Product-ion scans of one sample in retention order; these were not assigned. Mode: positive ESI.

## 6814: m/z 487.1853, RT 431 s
69.034:67 70.065:33 85.032:33 86.101:33 90.955:33 112.046:33 123.056:33 129.100:67 168.019:67 175.085:33 184.077:33 186.058:33 212.159:33 227.069:33 229.138:33 237.140:33 243.100:67 255.151:67 267.066:100 271.206:33 276.161:33 299.272:33 310.097:67 321.062:33 326.209:67 330.087:33 340.376:33 358.135:67 360.818:33 368.205:33 380.914:33 386.030:100 387.108:33 416.247:100 448.238:100 470.262:67

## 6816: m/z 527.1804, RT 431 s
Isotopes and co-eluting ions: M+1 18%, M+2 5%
85.022:1 127.042:1 127.976:1 129.108:3 145.062:3 145.972:1 163.068:3 206.056:1 213.087:3 230.120:15 267.054:1 287.087:1 289.050:1 305.005:3 313.131:1 324.187:3 325.126:3 347.127:3 358.087:1 359.122:1 362.868:1 365.016:1 365.123:3 371.242:1 374.762:1 385.958:1 398.099:1 417.125:1 467.137:1 467.997:1 503.891:1 504.228:1 509.287:1 510.239:1 522.242:1 527.180:100

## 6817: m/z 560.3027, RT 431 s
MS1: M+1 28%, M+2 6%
70.068:1 175.128:1 212.110:1 356.212:1 399.213:2 527.177:3 542.295:1 543.277:4 560.304:100

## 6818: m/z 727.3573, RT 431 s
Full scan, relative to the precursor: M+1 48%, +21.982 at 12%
155.084:3 204.090:3 223.094:6 291.205:3 297.173:6 302.153:3 355.175:3 380.215:3 398.211:6 426.209:20 430.205:3 456.257:6 515.264:6 526.399:2 528.391:2 529.677:2 530.295:2 533.248:2 534.504:2 534.748:2 535.005:2 535.330:2 536.846:2 542.092:2 542.285:3 543.130:2 543.244:3 550.844:2 560.304:58 560.727:2 637.635:3 654.334:3 664.362:3 705.381:3 709.346:3 727.366:100

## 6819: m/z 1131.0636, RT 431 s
86.100:5 226.134:8 272.170:93 273.168:13 288.141:5 297.175:5 343.177:5 353.171:8 371.172:20 389.182:10 426.250:5 428.199:5 470.246:78 471.250:25 480.259:5 488.259:63 489.250:18 490.286:5 495.759:5 497.294:79 498.294:26 550.316:5 568.337:100 569.342:31 570.342:8 684.405:5 699.377:31 700.365:8 701.396:5 727.362:10 812.452:10 913.503:5 927.506:13 928.512:5 929.527:5 1131.067:20

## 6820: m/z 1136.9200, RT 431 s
226.125:18 268.913:6 272.175:97 273.170:12 324.081:6 353.160:6 360.903:6 389.179:12 470.240:66 471.250:18 488.250:35 489.250:25 497.291:100 498.303:12 568.337:79 569.326:33 699.369:12 812.476:6 814.440:6 842.439:6 927.519:12 1058.499:6 1130.287:12 1130.934:18 1131.071:25 1131.208:18 1131.360:45 1131.497:12 1133.663:12 1134.349:18 1134.491:74 1134.643:18 1134.775:18 1134.917:18 1135.050:18 1136.916:46

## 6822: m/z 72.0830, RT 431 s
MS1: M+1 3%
41.419:33 41.913:29 42.036:100 48.970:29 52.967:29 56.052:67 56.270:29 56.708:33 56.895:29 57.058:29 57.522:29 58.056:29 58.738:33 59.446:29 60.808:29 61.473:29 61.589:29 61.805:29 66.814:29 67.261:29 69.670:29 70.069:29 70.445:29

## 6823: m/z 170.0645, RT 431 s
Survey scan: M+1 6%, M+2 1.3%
44.050:5 56.051:2 70.067:7 72.083:100 83.063:6 96.070:4 109.079:2 124.090:9

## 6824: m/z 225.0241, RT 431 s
44.050:6 56.051:6 57.058:4 68.050:4 70.065:33 72.082:81 82.067:4 82.999:4 87.094:4 88.022:21 89.029:4 90.019:100 94.061:4 95.064:4 96.082:47 98.983:4 101.017:4 105.036:6 109.082:4 111.008:4 124.092:7 136.029:21 139.128:6 165.992:4 207.157:4

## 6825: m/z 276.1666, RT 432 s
45.048:3 69.036:3 82.071:3 84.083:100 85.086:9 90.021:6 96.055:3 98.983:3 101.113:3 102.065:9 103.102:3 110.076:3 121.087:3 128.070:3 129.108:35 130.088:16 136.028:3 147.120:6 148.063:3 157.106:6 172.008:3 174.136:3 175.128:3 182.069:3 183.074:3 184.014:3 185.040:3 185.987:3 189.200:3 191.083:3 197.049:3 213.032:3 222.126:3 230.133:3 234.204:9 276.170:3

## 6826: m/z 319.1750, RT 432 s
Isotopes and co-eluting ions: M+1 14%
52.025:5 80.051:10 84.082:83 85.042:10 98.061:25 108.048:15 109.032:20 113.046:5 115.017:5 116.050:5 122.983:5 126.060:100 127.051:10 129.108:68 130.090:68 131.061:5 138.061:10 140.998:5 144.072:10 145.070:10 146.032:5 147.115:30 149.089:5 150.062:33 155.126:5 157.047:5 168.074:68 173.061:10 186.129:15 187.114:10 204.148:20 206.030:65 244.002:15 248.042:25 284.073:10 301.167:10

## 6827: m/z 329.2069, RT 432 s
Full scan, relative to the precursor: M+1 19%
60.057:8 70.065:74 72.078:6 80.977:6 84.080:6 98.986:68 112.092:11 114.105:18 116.076:16 125.074:6 127.088:93 129.106:6 130.108:6 138.056:6 140.096:6 146.054:3 152.085:8 155.087:11 158.096:19 168.072:6 175.126:100 204.138:6 212.145:6 215.121:18 233.149:6 249.139:6 251.153:11 255.160:11 265.135:6 269.176:6 272.182:6 287.182:6 293.186:6 295.144:6 312.177:19 329.204:50

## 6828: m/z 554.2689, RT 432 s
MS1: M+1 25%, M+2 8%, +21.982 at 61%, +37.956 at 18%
70.067:14 74.010:3 98.990:3 116.077:3 126.061:6 127.091:9 140.185:3 152.083:3 155.082:3 158.100:3 170.060:3 175.124:6 179.005:3 195.124:6 206.064:3 213.130:31 215.117:3 231.057:6 243.074:3 245.085:9 269.923:3 306.074:3 309.224:3 310.181:100 311.143:3 312.182:6 314.139:6 324.121:3 328.159:3 329.204:6 342.134:9 343.026:6 348.165:3 363.099:3 407.080:6 439.197:6

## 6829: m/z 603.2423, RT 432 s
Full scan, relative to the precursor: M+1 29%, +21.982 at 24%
84.046:3 179.057:3 241.091:3 259.097:17 278.914:3 301.157:3 310.189:10 327.134:100 345.146:9 357.226:3 359.207:5 375.179:7 409.257:3 428.182:3 456.185:9 490.199:3 585.226:10

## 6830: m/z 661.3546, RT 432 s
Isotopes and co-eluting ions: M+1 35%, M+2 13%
71.036:2 123.058:14 136.064:3 147.103:2 175.093:2 247.102:5 278.743:2 289.064:2 314.087:2 327.144:5 343.120:2 344.165:2 345.132:2 348.089:5 368.164:2 382.196:2 408.183:2 415.041:2 428.071:3 440.972:2 456.161:2 457.879:1 458.923:2 492.239:2 517.755:2 524.125:2 539.105:3 585.212:2 603.287:8 608.299:3 617.344:2 643.329:2 643.868:2 644.321:2 659.322:3 661.348:100

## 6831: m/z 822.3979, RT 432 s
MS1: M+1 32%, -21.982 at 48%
284.061:2 420.222:2 428.307:2 501.071:2 510.347:1 516.014:1 521.693:1 521.901:1 522.007:1 525.220:2 562.042:2 581.031:1 582.295:2 582.865:1 585.158:1 586.086:1 588.085:1 588.317:1 591.173:1 597.364:1 597.539:1 599.299:1 600.298:1 607.159:1 609.204:1 611.749:1 613.025:1 615.272:1 617.348:1 620.106:1 644.346:2 661.359:14 700.358:2 818.319:2 819.888:2 822.393:100

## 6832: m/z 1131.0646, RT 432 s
86.096:7 104.053:4 226.130:11 270.117:4 272.175:83 273.175:11 288.133:7 297.175:9 298.169:4 353.144:4 371.174:9 389.190:11 390.200:4 426.259:4 470.240:81 471.243:20 488.256:65 489.256:16 497.294:80 498.294:37 568.327:100 569.329:28 570.342:7 699.373:33 700.373:7 812.464:7 822.401:23 913.524:7 914.493:7 927.523:7 928.503:7 970.533:7 1128.624:7 1128.785:7 1128.917:11 1131.057:45

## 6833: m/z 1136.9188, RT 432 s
272.165:51 273.177:11 274.175:11 353.155:6 371.174:11 389.193:11 470.249:72 471.240:23 488.256:39 497.291:51 498.303:17 519.291:11 568.323:100 569.332:23 699.384:23 700.377:11 914.510:11 970.502:11 1115.190:11 1128.497:11 1128.638:11 1128.931:11 1131.067:17 1131.204:17 1131.331:17 1131.492:29 1131.634:17 1131.908:11 1133.545:11 1133.956:11 1134.354:29 1134.472:29 1134.638:37 1134.785:23 1134.898:11 1136.911:68

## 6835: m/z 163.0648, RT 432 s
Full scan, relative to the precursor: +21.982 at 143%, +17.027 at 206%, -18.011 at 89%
41.919:43 43.020:43 44.999:43 49.895:43 50.077:43 51.075:43 53.964:43 56.050:43 57.073:50 58.065:43 58.981:43 60.084:43 62.960:43 65.081:43 67.030:43 80.056:100 84.083:50 94.094:43 97.091:43 102.076:50 103.044:43 104.046:43 109.005:43 111.037:43 112.101:43 115.003:43 115.128:43 117.048:50 119.024:43 120.086:100 123.078:43 127.973:43 129.984:43 133.045:43 134.102:43 136.046:43

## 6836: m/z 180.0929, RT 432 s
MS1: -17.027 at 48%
41.039:33 41.922:29 42.035:29 44.071:29 45.034:100 54.053:29 55.053:33 56.051:33 56.964:100 57.072:67 69.949:29 84.086:33 91.002:33 94.042:33 106.066:33 119.071:29 120.015:29 121.063:33 122.087:29 129.108:29 129.869:33 130.031:29 131.843:29 133.892:29 134.099:67 135.072:67 135.939:29 137.112:33 138.041:33 139.907:29 143.947:29 144.063:29 145.009:29 146.030:29 147.066:33 148.974:29

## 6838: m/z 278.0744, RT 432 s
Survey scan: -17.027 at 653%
61.030:3 69.033:5 73.032:3 80.976:6 84.044:2 85.030:44 97.030:12 98.987:100 109.032:5 115.039:3 116.012:4 127.042:8 145.052:7

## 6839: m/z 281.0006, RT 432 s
57.037:8 60.045:31 70.065:100 71.069:16 72.080:24 85.035:24 86.087:8 97.030:16 98.986:46 104.917:8 109.024:8 112.046:8 115.092:8 116.080:8 117.070:16 119.924:8 122.036:8 123.086:8 127.040:8 130.101:8 133.939:8 136.069:16 145.077:8 145.948:8 147.965:24 149.026:16 150.031:16 151.034:16 155.087:16 163.063:16 175.121:16 179.954:24 191.010:16 193.964:16 210.090:16 245.134:24

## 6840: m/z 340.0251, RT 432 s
52.024:9 72.082:19 73.083:19 84.044:28 97.024:9 99.057:19 113.034:19 118.918:9 123.058:100 124.064:9 125.050:9 130.053:28 131.050:60 135.062:9 136.064:69 136.936:72 138.012:9 139.163:9 148.070:9 153.064:19 155.085:28 156.092:37 170.067:19 171.070:19 174.010:19 181.068:37 182.073:47 183.074:9 185.097:9 193.051:9 196.958:79 199.084:19 211.026:9 238.972:19 257.103:37 262.948:19

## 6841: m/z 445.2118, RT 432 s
70.070:40 84.046:20 104.098:20 104.951:20 112.056:60 123.048:20 129.071:20 130.059:40 136.937:40 138.084:20 141.106:40 148.070:20 152.060:20 153.067:20 155.082:20 166.074:20 169.103:40 170.062:20 171.062:20 181.100:60 185.055:20 199.118:40 201.096:40 209.106:20 219.109:100 219.905:20 223.086:40 227.118:40 230.037:20 233.059:20 241.091:20 252.134:20 259.110:20 298.155:60 341.040:40 348.155:40

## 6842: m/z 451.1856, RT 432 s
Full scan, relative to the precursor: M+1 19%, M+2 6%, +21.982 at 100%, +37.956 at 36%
84.046:38 126.058:100 133.067:15 136.069:31 138.056:15 138.938:8 144.070:8 147.088:8 150.072:15 152.064:8 167.086:23 168.081:8 170.051:8 171.044:8 173.086:8 185.072:8 186.081:8 188.078:15 189.057:15 199.149:8 204.094:42 212.067:8 213.048:15 214.057:8 225.017:8 230.086:15 231.065:38 248.084:31 249.081:15 255.915:8 256.092:8 270.152:8 272.100:8 283.108:8 299.790:8 316.160:15

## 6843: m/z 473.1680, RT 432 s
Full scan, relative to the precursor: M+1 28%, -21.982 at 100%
61.032:5 70.062:5 88.042:5 112.077:5 117.869:5 123.058:16 126.052:5 129.108:5 143.038:10 145.069:5 155.056:5 170.889:5 171.082:5 180.112:5 199.114:5 226.077:10 228.106:5 231.070:5 243.102:21 246.034:5 253.050:10 271.118:5 273.886:5 277.939:5 301.189:5 304.157:5 312.125:10 330.697:5 340.120:5 344.086:10 353.131:16 358.143:34 360.151:5 455.168:10 456.125:10 473.167:100

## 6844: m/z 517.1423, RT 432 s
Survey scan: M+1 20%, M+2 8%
70.065:2 72.083:8 129.104:2 136.067:78 170.064:48 314.182:2 348.081:100 473.170:2 499.286:2

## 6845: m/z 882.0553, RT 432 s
86.098:100 104.058:22 118.086:22 136.065:54 157.059:22 226.127:33 227.134:22 272.163:92 297.170:22 344.159:22 348.086:54 355.199:22 357.183:11 362.026:11 371.163:70 379.895:11 380.193:11 383.194:11 389.176:22 401.214:11 403.715:11 412.713:22 426.264:11 426.897:11 427.214:11 428.216:22 431.197:22 448.229:11 470.249:33 471.265:22 488.253:54 489.263:22 497.284:33 568.337:33 622.060:90 699.358:22

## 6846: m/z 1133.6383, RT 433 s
70.067:8 226.121:11 272.172:100 273.182:11 297.158:8 371.166:15 372.171:5 389.198:5 470.246:61 471.243:11 488.244:47 489.263:5 497.294:61 498.294:13 499.292:5 568.330:74 569.312:20 570.322:8 656.334:11 682.370:5 699.380:21 700.377:13 701.370:8 812.448:8 843.451:5 913.495:5 914.497:5 927.484:13 955.383:5 1025.866:5 1131.062:11 1131.208:64 1131.341:69 1131.501:48 1131.634:19 1131.790:11

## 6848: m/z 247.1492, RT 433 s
70.066:26 72.081:4 84.048:6 90.059:4 112.040:4 115.097:6 116.073:8 121.083:4 130.088:4 132.084:6 136.069:100 148.072:4 149.081:4 158.098:4 159.084:4 176.069:4 190.079:4 202.127:4

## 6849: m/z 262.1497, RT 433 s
43.018:4 44.049:4 46.066:4 56.052:4 60.081:8 69.035:4 70.064:8 71.076:12 72.081:4 80.048:4 80.978:4 84.086:100 85.030:8 86.099:65 88.042:4 97.033:8 98.011:4 98.993:8 100.040:4 106.067:4 111.071:4 112.044:4 115.036:4 116.030:4 123.161:4 129.103:4 130.053:4 136.062:12 140.949:12 142.036:8 158.953:12 166.963:12 175.124:8 184.975:86 202.988:12 262.151:8

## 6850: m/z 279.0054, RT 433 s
57.071:14 81.034:2 84.044:4 98.985:7 121.032:2 130.055:4 145.962:5 149.029:100 177.952:3 201.054:11

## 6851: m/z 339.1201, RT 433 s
56.050:2 69.024:2 72.083:100 84.050:5 109.082:5 113.036:2 121.032:2 123.059:2 124.092:2 129.063:2 130.053:2 131.049:9 135.058:2 136.034:2 141.068:2 143.085:2 145.960:2 149.031:13 153.067:5 154.081:7 155.086:72 156.095:7 158.960:5 170.062:66 181.068:83 182.085:5 184.079:5 193.035:5 201.052:5 239.101:5 247.047:5 256.099:51 257.119:5 277.047:5 279.116:5 322.088:5

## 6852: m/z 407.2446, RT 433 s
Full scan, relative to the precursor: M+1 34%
70.066:40 72.088:20 91.012:10 98.069:20 116.070:30 123.052:10 126.068:30 129.111:10 136.061:10 138.060:20 147.115:10 148.061:10 153.062:10 155.084:20 167.126:20 170.069:10 173.057:10 181.068:30 182.077:10 183.116:10 187.081:20 195.114:20 213.129:100 217.003:10 244.202:8 247.054:8 247.903:8 248.014:10 257.124:10 287.006:10 310.189:57 318.067:10 327.806:10 347.020:10 371.857:10 407.239:30

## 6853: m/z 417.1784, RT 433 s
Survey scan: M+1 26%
70.068:100 72.090:11 84.082:23 98.911:11 101.058:11 109.019:11 116.070:23 126.050:11 127.089:11 129.057:11 130.092:11 136.034:11 155.087:65 159.084:34 170.068:23 175.121:23 180.086:23 187.076:23 195.120:11 196.956:23 213.096:23 227.105:11 234.118:11 240.062:11 245.092:23 248.113:11 256.142:23 263.103:23 284.128:23 298.990:11 302.214:11 307.150:11 310.172:11 312.180:11 320.124:11 330.772:11

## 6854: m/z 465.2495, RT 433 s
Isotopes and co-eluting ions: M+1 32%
70.068:5 70.913:4 112.088:5 118.088:10 126.052:5 127.092:5 130.061:5 138.068:5 144.073:5 158.096:10 170.066:5 173.131:5 174.073:10 175.124:5 186.091:5 187.097:5 204.090:16 227.124:5 236.863:5 240.103:5 240.914:5 244.156:5 245.129:10 262.158:39 262.841:5 275.125:5 302.121:5 343.026:5 343.344:4 344.045:5 345.211:5 419.096:5 420.023:5 447.234:5 448.390:5 465.247:100

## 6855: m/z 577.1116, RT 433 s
56.051:10 70.063:10 72.082:100 86.099:10 168.814:10 170.068:10 179.091:10 222.030:10 228.108:10 230.024:10 262.167:19 265.103:10 326.045:19 373.029:10 391.189:10 394.174:10 405.180:10 408.056:19 412.203:19 414.952:10 415.247:10 423.189:10 428.470:10 433.283:8 437.250:8 440.312:8 440.474:8 440.737:8 441.129:8 442.051:10 442.160:8 448.158:10 463.747:10 465.250:38 516.931:10 541.186:10

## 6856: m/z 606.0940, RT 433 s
70.067:4 72.084:7 112.053:4 134.042:7 156.073:4 168.054:4 199.128:4 208.024:4 235.002:4 298.128:4 305.018:7 309.343:4 343.912:4 346.055:100 347.130:4 348.016:4 355.009:4 381.002:4 384.017:7 408.033:4 437.159:4 442.059:4 444.032:7 459.062:4 462.257:4 465.132:4 477.027:4 477.132:4 517.480:4 528.020:4 533.157:4 544.080:4 570.839:4 577.203:4 577.318:4 588.126:11

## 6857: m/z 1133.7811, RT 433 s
226.130:18 227.143:7 272.168:100 273.168:11 297.175:7 346.065:7 371.183:11 389.190:11 470.241:36 471.265:7 488.253:43 489.257:11 497.307:41 498.304:20 499.302:7 568.334:60 569.316:25 570.346:7 699.373:21 700.403:14 701.378:7 771.416:7 812.489:7 842.460:7 913.491:7 927.485:7 928.517:11 970.529:7 971.519:7 1064.892:7 1128.776:11 1131.200:50 1131.351:18 1131.488:28 1131.640:70 1131.777:11

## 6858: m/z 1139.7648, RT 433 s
206.085:12 226.115:12 271.318:12 272.175:12 297.171:12 324.071:23 354.130:12 371.172:12 433.444:12 469.896:12 470.259:23 483.276:23 488.263:35 489.244:23 497.294:68 568.330:73 569.329:23 587.642:12 593.544:12 643.145:12 700.381:23 725.018:12 812.497:12 854.935:12 863.041:12 880.018:12 1131.346:35 1131.479:23 1131.616:47 1131.800:23 1133.787:23 1133.919:23 1134.038:23 1134.203:100 1134.336:35 1139.757:23

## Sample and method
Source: Homo sapiens
Acquired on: ABI Sciex 6600 TripleTOF
Preparation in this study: Cells extracted with acetonitrile:methanol:water 2:2:1 with labeled internal standards, homogenized, sonicated, dried, reconstituted in 50% acetonitrile; HILIC (BEH Amide) UPLC with TripleTOF 6600 IDA, positive mode.
Sample: strain: MCF-7; material: breast cancer cells; genotype: wild type; chromatography: Reversed phase; ACQUITY UPLC BEH Amide (100 x 2.1mm,1.7um)
Study: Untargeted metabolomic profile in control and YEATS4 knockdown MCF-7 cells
